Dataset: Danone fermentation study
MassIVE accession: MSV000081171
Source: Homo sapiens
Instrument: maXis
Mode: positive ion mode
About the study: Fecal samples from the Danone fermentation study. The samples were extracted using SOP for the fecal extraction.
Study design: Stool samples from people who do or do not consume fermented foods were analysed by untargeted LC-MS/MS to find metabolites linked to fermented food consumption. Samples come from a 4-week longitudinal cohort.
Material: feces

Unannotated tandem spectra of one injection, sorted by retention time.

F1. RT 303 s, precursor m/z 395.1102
strong (>30%): 395.112
medium (5-30%): 393.347 393.267 393.225 393.191 377.264 371.190 359.210 343.267 337.062 285.959 215.084 196.052 185.020 180.052 173.135 155.069 151.075 145.099 119.086 114.125 93.068

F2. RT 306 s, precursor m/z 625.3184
strong (>30%): 625.321
medium (5-30%): 623.351 623.318 623.031 622.397 622.031 572.384 438.244 437.215 412.156 389.191 381.131 227.128 225.928
weak (<5%): 451.195 383.132 290.933 271.083 269.941 199.063 167.103 147.122

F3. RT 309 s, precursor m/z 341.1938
strong (>30%): 341.194
medium (5-30%): 269.133 163.075
weak (<5%): 339.181 339.117 325.269 322.127 285.129 283.029 278.050 251.115 246.182 241.079 213.162 192.100 186.085 162.997 155.110 147.094 137.097 121.098 105.032

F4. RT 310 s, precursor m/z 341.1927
strong (>30%): 341.193
medium (5-30%): 163.075
weak (<5%): 339.261 339.216 339.178 339.111 332.161 314.059 285.132 269.265 211.084 187.100 183.037 173.055 171.097 152.944 149.091 149.061 138.128 125.123 105.032 97.100

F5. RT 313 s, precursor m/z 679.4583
strong (>30%): 679.463 365.136
medium (5-30%): 366.138 337.105
weak (<5%): 677.443 677.384 677.337 676.422 558.291 464.235 415.220 367.198 364.121 355.169 341.197 338.107 337.831 335.210 247.158 237.163 220.122 178.101

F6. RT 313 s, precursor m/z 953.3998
strong (>30%): 953.403
medium (5-30%): 951.512 894.369 893.366 690.421 593.270 533.249 391.211 349.200 331.205 239.097 207.115 187.110 131.084 129.064
weak (<5%): 685.466 513.275 410.223 374.687 335.190 209.138 185.116

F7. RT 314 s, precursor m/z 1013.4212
strong (>30%): 1013.422
medium (5-30%): 953.402
weak (<5%): 1009.443 954.404 894.376 893.378 833.354 773.340 713.317 654.294 653.291 593.262 451.244 392.233 391.220 331.210 311.127 195.114 181.100 167.084 157.098 155.084

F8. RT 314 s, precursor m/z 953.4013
strong (>30%): 953.404
medium (5-30%): 894.387 893.377 833.301 713.307 593.268 561.349 451.249 415.275 332.209 195.113 181.102 165.088
weak (<5%): 951.589 951.542 833.360 784.123 685.466 632.849 616.283 281.135 149.059

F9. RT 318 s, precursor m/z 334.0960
strong (>30%): 149.059
medium (5-30%): 334.096 150.062 105.032
weak (<5%): 215.023 197.011

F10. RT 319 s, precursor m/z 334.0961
strong (>30%): 149.059
medium (5-30%): 334.096 150.062 105.032
weak (<5%): 215.022 197.013 179.002

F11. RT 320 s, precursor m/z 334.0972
strong (>30%): 334.096 149.059
medium (5-30%): 150.062 105.033
weak (<5%): 215.022 197.012

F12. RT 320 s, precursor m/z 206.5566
strong (>30%): 105.033
medium (5-30%): 204.054 197.012 195.051 179.001 148.086 106.038
weak (<5%): 200.987 196.121 196.058 194.982 181.104 178.121 165.116 163.064 160.990 151.113 132.972 125.074 110.083 105.065 105.009

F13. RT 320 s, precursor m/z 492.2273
strong (>30%): 334.097
medium (5-30%): 475.105 335.099 197.011 149.059 105.032
weak (<5%): 476.109 389.093 371.080 336.093 285.063 267.055 215.021 179.001 160.989 150.061

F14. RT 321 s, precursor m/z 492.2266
strong (>30%): 334.097
medium (5-30%): 475.108 335.099 215.024 197.012 149.059 105.032
weak (<5%): 476.109 389.092 371.081 336.094 285.063 267.053 179.000 160.990 150.062

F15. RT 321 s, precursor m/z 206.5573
strong (>30%): 105.033
medium (5-30%): 204.054 197.010 195.048 179.002 160.989 106.040 79.044
weak (<5%): 201.002 196.053 195.111 189.133 189.075 187.117 181.155 165.102 151.074 149.082 148.086 147.093 106.922 95.047

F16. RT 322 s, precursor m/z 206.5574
strong (>30%): 105.032
medium (5-30%): 204.057 198.009 197.011 195.050 195.011 179.002 166.101 165.111 161.998 160.993 150.983 148.084 107.045 106.036 95.049
weak (<5%): 194.966 189.163 162.991 136.975

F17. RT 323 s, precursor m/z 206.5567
strong (>30%): 197.012 165.111 105.032
medium (5-30%): 204.057 195.049 179.000 178.122 177.121 170.993 166.100 150.975 148.083 143.091 124.113 124.089 121.026 113.967 106.036 78.044
weak (<5%): 200.008 160.984 147.118

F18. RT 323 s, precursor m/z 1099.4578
strong (>30%): 1099.457
medium (5-30%): 1039.438
weak (<5%): 1096.501 1041.435 1040.446 980.415 979.408 920.401 919.391 859.380 799.347 739.335 679.321 537.281 477.268 357.218 205.108 183.116 181.100 179.087 167.084 117.071

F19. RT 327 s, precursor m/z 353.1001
strong (>30%): 353.100 233.078
medium (5-30%): 234.083
weak (<5%): 233.039

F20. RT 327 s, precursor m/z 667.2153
strong (>30%): 337.104
medium (5-30%): 373.225 353.099 339.250 338.108 233.076
weak (<5%): 355.217 340.253 339.110 337.234

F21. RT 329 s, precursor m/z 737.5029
strong (>30%): 737.505
weak (<5%): 735.529 735.454 735.332 734.492 734.319 674.310 673.296 639.293 614.276 581.358 452.068 431.246 421.196 391.243 389.252 379.248 373.216 238.171 163.174 157.103 118.092

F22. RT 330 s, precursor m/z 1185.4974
strong (>30%): 1185.495
medium (5-30%): 1126.482 1125.475 1065.453 1005.436
weak (<5%): 1181.539 1127.516 1067.478 1066.447 1006.449 946.405 945.411 886.396 885.361 825.366 765.343 705.330 623.330 503.280 273.167 247.146 182.112

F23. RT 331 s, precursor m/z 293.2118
strong (>30%): 293.211 151.112
medium (5-30%): 291.192 285.060 282.169 277.212 275.196 267.052 257.221 253.139 246.145 243.186 233.072 229.075 180.152 173.129 152.097 141.093 105.033 101.022 99.079 95.049

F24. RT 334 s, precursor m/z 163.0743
strong (>30%): 163.076
medium (5-30%): 119.048 105.032
weak (<5%): 150.034 106.035

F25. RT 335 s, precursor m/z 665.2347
strong (>30%): 351.119 337.105
medium (5-30%): 352.123 338.107
weak (<5%): 353.126 335.124

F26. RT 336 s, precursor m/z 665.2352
strong (>30%): 351.120 337.104
medium (5-30%): 352.124 338.108
weak (<5%): 663.432 353.126 339.111 335.124

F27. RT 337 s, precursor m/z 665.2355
strong (>30%): 351.121 337.104
medium (5-30%): 663.426 352.123 338.109
weak (<5%): 353.127 339.173 339.111 335.121

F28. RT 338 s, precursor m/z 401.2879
strong (>30%): 401.286
weak (<5%): 399.316 399.275 399.216 385.249 383.253 343.255 321.117 312.011 300.228 285.173 283.260 248.947 247.083 215.065 191.142 163.075 157.105 149.060 127.112 109.104 96.064

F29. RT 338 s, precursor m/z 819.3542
strong (>30%): 819.359
medium (5-30%): 815.486 760.348 759.333 700.309 699.308 547.371 509.335 505.311 504.308 459.222 409.352 379.124 365.234 249.145 247.081 229.075 187.057 183.115 175.065 127.040 120.065

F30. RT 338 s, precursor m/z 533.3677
strong (>30%): 533.368 149.058
medium (5-30%): 531.365 307.115 193.085
weak (<5%): 531.283 530.414 530.355 517.385 515.296 515.256 513.366 469.255 411.246 389.266 248.222 233.118 199.134 176.096 171.119 150.063 89.057

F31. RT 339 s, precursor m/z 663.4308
strong (>30%): 663.424 351.120 337.105
medium (5-30%): 661.490 661.399 660.507 660.423 352.126 351.173 338.109 333.204 210.120 177.113 149.057 133.087 105.035 89.058 87.042
weak (<5%): 479.256 331.313 155.101 119.047

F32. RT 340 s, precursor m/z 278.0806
strong (>30%): 278.079
medium (5-30%): 221.148 218.072 217.064 216.990 215.022 197.012 187.150 179.025 178.998 163.029 149.057 149.028 145.016 141.057 123.113 121.099 109.100 105.033 95.082 81.068 77.038

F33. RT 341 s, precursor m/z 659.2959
strong (>30%): 345.180
medium (5-30%): 346.184 337.103
weak (<5%): 345.130 331.194 289.121 133.085

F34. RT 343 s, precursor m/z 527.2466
strong (>30%): 527.245
medium (5-30%): 525.339 525.300 525.216 524.356 512.398 511.391 511.364 507.369 491.357 407.203 383.189 338.112 297.112 267.117 223.097 177.110 163.113 133.084 123.080 89.057 85.099

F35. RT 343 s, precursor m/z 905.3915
strong (>30%): 905.386
medium (5-30%): 903.564 846.366 845.369 845.286 786.357 785.351 725.324 605.267 569.351 467.225 442.515 425.221 336.323 291.115 241.124 209.131 195.108 183.115 167.087 135.122 133.105

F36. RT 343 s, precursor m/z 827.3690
strong (>30%): 827.369
medium (5-30%): 825.515 825.451 767.339 749.050 687.487 527.248 504.346 437.189 390.193 389.202 301.190 269.154 255.153 251.147 242.118 199.095 190.107 154.076 144.084 88.051 87.045

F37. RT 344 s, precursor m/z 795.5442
strong (>30%): 795.544
weak (<5%): 793.971 793.477 793.389 792.585 792.424 791.594 791.536 791.484 719.318 481.163 479.305 470.059 447.306 377.228 337.104 325.178 279.235 233.172 186.996 93.071 79.054

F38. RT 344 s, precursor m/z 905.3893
strong (>30%): 905.389
medium (5-30%): 901.544 901.514 846.378 845.373 785.342 731.381 714.810 666.329 605.275 593.255 581.293 545.258 493.223 485.241 334.246 292.117 291.116 181.099 129.068
weak (<5%): 463.258 171.100

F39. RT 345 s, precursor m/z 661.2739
strong (>30%): 347.160 337.103
medium (5-30%): 659.347 348.162 345.179 338.111 291.098
weak (<5%): 659.420 658.471 643.404 537.986 490.299 366.145 365.131 344.228 343.220 293.178 246.928 223.998 177.110 125.093 111.082

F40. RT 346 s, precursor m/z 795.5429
strong (>30%): 795.546
weak (<5%): 793.456 793.007 792.966 792.589 792.481 792.438 791.603 791.538 745.357 467.221 435.220 434.329 425.229 353.206 345.181 337.109 331.212 250.087 195.108 176.132 133.089

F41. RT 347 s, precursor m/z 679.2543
strong (>30%): 365.136 337.104
medium (5-30%): 366.138 338.109 337.201
weak (<5%): 367.143 339.107

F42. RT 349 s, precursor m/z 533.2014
strong (>30%): 362.128
medium (5-30%): 504.141 503.139 363.130 163.075 105.032
weak (<5%): 521.147 505.142 399.115 364.126 215.023 197.011 179.001

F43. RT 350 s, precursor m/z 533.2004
strong (>30%): 362.128
medium (5-30%): 504.141 503.138 363.129 163.074 105.032
weak (<5%): 531.364 521.154 364.125 359.075 197.013 179.000 164.078 160.990

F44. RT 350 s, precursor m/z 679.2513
strong (>30%): 365.135 337.104
medium (5-30%): 676.902 676.401 366.138 338.107
weak (<5%): 677.414 367.141 339.111

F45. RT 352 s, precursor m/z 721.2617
strong (>30%): 379.115 365.135
medium (5-30%): 380.121 366.140 163.076
weak (<5%): 719.425 718.438 381.125 295.073 242.281 164.079

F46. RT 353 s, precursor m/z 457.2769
strong (>30%): 457.277
medium (5-30%): 454.185
weak (<5%): 455.377 455.330 455.193 454.843 437.328 401.081 332.320 303.131 303.053 301.216 295.076 271.245 267.126 229.051 163.060 135.115 135.049 131.083 125.095 105.032

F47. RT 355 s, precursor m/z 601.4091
strong (>30%): 365.135
medium (5-30%): 601.404 428.363 427.355 425.340 409.351 366.136 362.125 261.109 189.163 177.111 175.057 133.098 121.065
weak (<5%): 503.141 432.723 262.121 259.087 215.175 177.165 107.082 80.055

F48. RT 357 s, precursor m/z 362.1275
strong (>30%): 163.075
medium (5-30%): 362.127 164.078 105.033
weak (<5%): 106.036

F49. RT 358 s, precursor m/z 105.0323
strong (>30%): 105.033
medium (5-30%): 95.048 77.037

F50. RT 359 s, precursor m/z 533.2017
strong (>30%): 362.128
medium (5-30%): 504.140 503.138 399.111 363.131 163.075 149.058 105.033
weak (<5%): 521.149 381.100 364.128 301.109 215.023 197.012 179.002 164.078 160.991

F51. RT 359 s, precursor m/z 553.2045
strong (>30%): 553.204
medium (5-30%): 431.167 333.094 149.061
weak (<5%): 550.385 537.421 390.312 389.315 388.307 387.287 362.142 334.096 333.041 293.212 227.111 165.072 164.083 163.073 147.080 131.083 106.049 85.099

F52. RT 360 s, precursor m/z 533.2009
strong (>30%): 362.128
medium (5-30%): 503.138 399.112 363.131 163.075 105.033
weak (<5%): 521.148 504.140 400.115 381.102 301.110 215.023 197.011 179.001 149.059

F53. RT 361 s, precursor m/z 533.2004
strong (>30%): 362.128
medium (5-30%): 521.148 503.139 399.113 363.130 301.109 215.023 163.074 105.032
weak (<5%): 504.142 400.115 381.101 319.048 197.012 179.002 164.078 160.990

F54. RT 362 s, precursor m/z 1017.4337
strong (>30%): 1014.107 676.289 675.287
medium (5-30%): 1017.428 1015.111 1014.611 1013.608 693.299 679.352 677.286 553.250 497.076 375.041 365.133 163.076
weak (<5%): 860.026 859.515 716.322 679.282 678.300 376.043 294.981

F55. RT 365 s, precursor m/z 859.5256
strong (>30%): 859.515 857.540 857.037
medium (5-30%): 247.206 177.113 133.084 89.058
weak (<5%): 856.506 855.569 816.963 816.461 407.204 309.190 291.230 265.165 243.150 221.136 175.096 166.090 165.092 144.078 87.043

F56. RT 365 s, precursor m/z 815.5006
strong (>30%): 815.490 813.513 813.010
medium (5-30%): 291.230 265.163 247.204 221.138 177.111 133.085 89.058
weak (<5%): 812.480 811.537 804.999 804.498 772.423 451.228 309.187 292.236 243.152 175.095 131.069 87.043

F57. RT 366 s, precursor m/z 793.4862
strong (>30%): 793.475 791.500 790.997
medium (5-30%): 291.232 221.138 177.111 133.085 89.058
weak (<5%): 790.466 782.987 782.488 451.230 407.201 335.256 309.193 265.164 247.205 243.150 199.125 165.091 131.068 87.043

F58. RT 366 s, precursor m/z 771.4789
strong (>30%): 769.486 768.984 133.085 89.058
medium (5-30%): 768.456 760.974 760.470 291.231 265.165 247.204 243.150 221.138 199.127 177.111 175.096 165.091 147.080 144.076 131.069 121.064 87.043 85.100

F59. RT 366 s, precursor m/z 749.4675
strong (>30%): 747.470 746.971 177.112 133.084 89.059
medium (5-30%): 746.438 738.961 335.258 291.231 265.165 247.205 243.151 221.138 175.096 155.098 131.069 127.146 124.080 121.063 117.089 87.043 85.100

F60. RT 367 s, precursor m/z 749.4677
strong (>30%): 747.473 746.970 133.085
medium (5-30%): 746.443 738.962 738.455 335.259 291.230 265.166 247.205 243.151 221.138 199.126 177.111 175.096 155.098 121.064 89.058 87.043
weak (<5%): 131.070 117.090 85.100
